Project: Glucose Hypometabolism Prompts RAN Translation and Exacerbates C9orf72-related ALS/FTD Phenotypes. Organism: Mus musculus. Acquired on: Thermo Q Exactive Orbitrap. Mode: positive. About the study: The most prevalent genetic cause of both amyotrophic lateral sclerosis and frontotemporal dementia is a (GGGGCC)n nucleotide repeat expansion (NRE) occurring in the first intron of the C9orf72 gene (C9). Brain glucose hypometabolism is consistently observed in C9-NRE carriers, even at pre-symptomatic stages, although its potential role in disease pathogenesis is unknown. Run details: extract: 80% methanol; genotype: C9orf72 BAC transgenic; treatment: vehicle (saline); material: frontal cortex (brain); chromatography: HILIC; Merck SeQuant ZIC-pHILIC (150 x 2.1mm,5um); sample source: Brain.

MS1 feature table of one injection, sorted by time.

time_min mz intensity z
11.52 318.129 5.9e4 -
11.52 279.126 5.0e4 -
11.52 438.052 2.4e4 -
11.54 276.154 2.7e5 -
11.54 249.107 2.3e5 -
11.54 449.109 2.0e5 -
11.54 289.079 1.7e5 -
11.54 262.139 1.5e5 -
11.54 446.045 1.2e5 -
11.54 247.139 1.1e5 -
11.54 323.109 1.0e5 -
11.54 213.094 8.1e4 -
11.54 188.055 7.7e4 -
11.54 557.089 6.7e4 -
11.54 247.047 6.6e4 -
11.54 337.123 6.1e4 -
11.54 263.054 4.1e4 -
11.54 230.139 4.1e4 -
11.56 292.102 3.4e5 1
11.56 233.076 3.3e5 -
11.56 219.097 2.8e5 -
11.56 416.070 2.1e5 -
11.56 262.092 1.0e5 -
11.56 444.236 9.2e4 -
11.56 466.019 8.6e4 -
11.56 149.080 8.6e4 -
11.56 590.128 7.6e4 -
11.56 457.201 6.7e4 -
11.56 285.068 6.6e4 -
11.56 120.966 6.5e4 -
11.56 142.014 5.8e4 -
11.56 128.081 4.9e4 -
11.56 207.159 4.5e4 -
11.56 102.066 4.4e4 -
11.56 142.049 4.3e4 -
11.56 175.118 4.1e4 -
11.58 706.101 2.6e5 -
11.58 228.026 2.1e5 -
11.58 325.091 2.0e5 -
11.58 343.011 1.6e5 -
11.58 847.119 1.3e5 -
11.58 258.144 9.0e4 -
11.58 520.180 8.0e4 -
11.58 227.113 7.5e4 -
11.58 281.105 7.4e4 -
11.58 89.071 6.2e4 -
11.58 222.085 4.1e4 -
11.58 138.066 3.2e4 -
11.60 183.052 3.0e5 -
11.60 559.157 2.9e5 -
11.60 250.050 2.6e5 -
11.60 508.169 1.6e5 -
11.60 331.089 1.5e5 -
11.60 99.055 7.7e4 -
11.60 395.160 6.1e4 -
11.60 290.268 3.4e4 -
11.60 130.061 3.3e4 -
11.62 205.034 4.2e5 -
11.62 143.023 2.3e5 -
11.62 263.087 1.3e5 -
11.62 179.982 8.4e4 -
11.62 450.126 7.4e4 -
11.62 249.144 6.2e4 -
11.62 159.076 5.1e4 -
11.62 319.160 4.7e4 -
11.62 259.128 3.8e4 -
11.62 284.041 3.2e4 -
11.64 112.087 4.1e5 -
11.64 290.145 2.2e5 -
11.64 142.033 1.5e5 -
11.64 335.134 1.4e5 -
11.64 562.093 9.6e4 -
11.64 304.160 8.9e4 -
11.64 142.035 8.7e4 -
11.64 205.118 7.3e4 -
11.64 261.193 6.1e4 -
11.64 132.071 5.6e4 -
11.64 358.163 4.5e4 -
11.64 165.113 4.4e4 -
11.64 251.184 3.3e4 -
11.66 142.021 3.4e5 -
11.66 163.053 1.4e5 -
11.66 214.098 1.1e5 -
11.66 354.117 8.1e4 -
11.66 315.157 7.8e4 -
11.66 560.159 7.7e4 -
11.66 142.037 7.3e4 -
11.66 132.081 6.2e4 -
11.66 327.007 4.7e4 -
11.66 737.094 4.5e4 -
11.66 150.112 4.2e4 -
11.66 140.082 3.4e4 -
11.66 401.070 2.9e4 -
11.68 302.063 4.3e5 -
11.68 174.127 7.6e4 -
11.68 142.007 5.6e4 -
11.68 795.100 5.4e4 -
11.68 132.072 5.3e4 -
11.68 123.091 4.6e4 -
11.68 286.102 4.3e4 -
